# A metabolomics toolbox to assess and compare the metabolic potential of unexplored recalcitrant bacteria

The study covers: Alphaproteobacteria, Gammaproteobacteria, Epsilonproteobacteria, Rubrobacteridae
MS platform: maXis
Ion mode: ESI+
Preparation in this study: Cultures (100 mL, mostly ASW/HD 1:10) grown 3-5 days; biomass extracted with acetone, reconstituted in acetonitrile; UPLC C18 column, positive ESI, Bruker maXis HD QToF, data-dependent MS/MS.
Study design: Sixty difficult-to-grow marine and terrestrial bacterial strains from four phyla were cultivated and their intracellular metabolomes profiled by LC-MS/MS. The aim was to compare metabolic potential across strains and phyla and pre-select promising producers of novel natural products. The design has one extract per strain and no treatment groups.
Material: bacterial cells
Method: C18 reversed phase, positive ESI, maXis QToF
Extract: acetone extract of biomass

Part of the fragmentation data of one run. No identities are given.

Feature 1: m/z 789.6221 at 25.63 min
648.452 1
648.952 1
787.590 2
789.622 100

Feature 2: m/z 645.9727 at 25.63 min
67.054 3
69.070 3
81.070 3
83.085 4
93.070 2
95.086 4
97.101 2
109.101 2
121.102 2
247.243 2
265.254 6
271.152 2
309.280 100
310.284 23
311.286 3
613.430 3

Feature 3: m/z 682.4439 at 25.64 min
613.431 2
648.451 100
648.953 85
649.454 32
649.956 10
650.457 3

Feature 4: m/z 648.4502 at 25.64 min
309.280 6
310.283 2
648.449 100

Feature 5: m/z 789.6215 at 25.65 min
648.449 1
648.956 1
789.621 100

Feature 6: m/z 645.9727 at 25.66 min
67.054 2
69.070 3
81.070 4
83.085 4
93.070 2
95.086 4
97.101 3
265.253 6
309.279 100
310.283 22
613.427 2

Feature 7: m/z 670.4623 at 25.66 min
309.279 4
310.282 1
635.441 10
635.944 7
636.445 3
636.944 1
667.987 1
668.478 1
670.463 100

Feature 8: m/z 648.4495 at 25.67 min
309.279 5
310.283 2
648.448 100

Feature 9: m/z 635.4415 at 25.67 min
283.263 2
284.267 1
309.279 7
310.282 2
633.454 1
635.441 100

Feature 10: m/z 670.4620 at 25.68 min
309.279 6
310.282 2
635.441 4
635.943 3
636.445 1
670.462 100

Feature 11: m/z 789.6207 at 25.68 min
670.464 1
670.964 1
787.055 1
789.620 100

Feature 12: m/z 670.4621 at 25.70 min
309.280 7
310.283 2
635.442 2
635.943 2
636.446 1
670.463 100

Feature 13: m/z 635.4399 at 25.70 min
283.263 3
309.279 6
310.283 1
633.455 1
635.442 100

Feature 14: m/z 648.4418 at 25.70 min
309.279 5
310.283 1
648.449 100

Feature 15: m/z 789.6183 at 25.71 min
670.461 1
670.964 1
671.465 1
789.622 100

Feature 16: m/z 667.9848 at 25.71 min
69.070 4
81.070 4
83.086 2
95.086 4
97.101 3
121.102 2
265.253 5
271.154 2
309.280 100
310.283 22
311.286 3
635.443 12
635.944 7
636.445 4
667.989 4

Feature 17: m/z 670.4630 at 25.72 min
309.280 8
310.284 2
635.442 1
635.945 1
670.463 100

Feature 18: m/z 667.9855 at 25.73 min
67.054 2
69.070 4
81.070 3
83.085 3
95.086 3
97.102 3
109.102 2
265.253 5
309.280 100
310.283 24
311.286 3
635.442 7
635.945 6
667.986 3

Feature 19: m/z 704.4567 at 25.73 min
635.443 4
635.945 3
648.452 2
648.952 2
670.464 100
670.965 85
671.467 35
671.968 12
672.471 2

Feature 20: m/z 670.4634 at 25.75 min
309.280 10
310.283 3
635.442 1
670.464 100

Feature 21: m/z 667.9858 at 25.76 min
67.054 2
69.070 4
81.070 3
83.086 3
95.086 4
265.254 5
309.280 100
310.283 23
311.287 3
635.442 3
635.946 3
667.989 3

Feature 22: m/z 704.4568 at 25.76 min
635.443 2
670.464 100
670.966 82
671.467 32
671.968 10
672.470 3

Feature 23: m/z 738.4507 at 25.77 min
635.444 4
635.943 3
670.464 100
670.967 72
671.467 28
671.970 11

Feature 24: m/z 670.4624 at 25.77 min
69.070 1
309.280 11
310.283 3
670.464 100

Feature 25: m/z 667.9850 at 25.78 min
67.054 2
69.070 4
81.070 4
83.085 4
95.086 4
97.101 2
265.253 5
309.279 100
310.283 23
311.285 3
667.985 3

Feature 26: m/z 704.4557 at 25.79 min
670.463 100
670.964 79
671.466 33
671.967 11
672.468 3

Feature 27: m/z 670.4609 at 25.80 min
309.279 12
310.283 3
670.462 100

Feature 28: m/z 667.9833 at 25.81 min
67.054 3
69.070 4
81.070 4
83.086 4
95.086 4
135.117 2
265.252 4
309.279 100
310.283 22
311.286 3
667.986 3

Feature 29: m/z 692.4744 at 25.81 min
309.280 6
310.282 2
657.454 22
657.957 15
658.458 8
658.959 2
659.457 1
690.000 4
690.499 3
692.476 100

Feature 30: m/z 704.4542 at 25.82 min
670.463 100
670.965 78
671.466 31
671.967 10
672.471 3
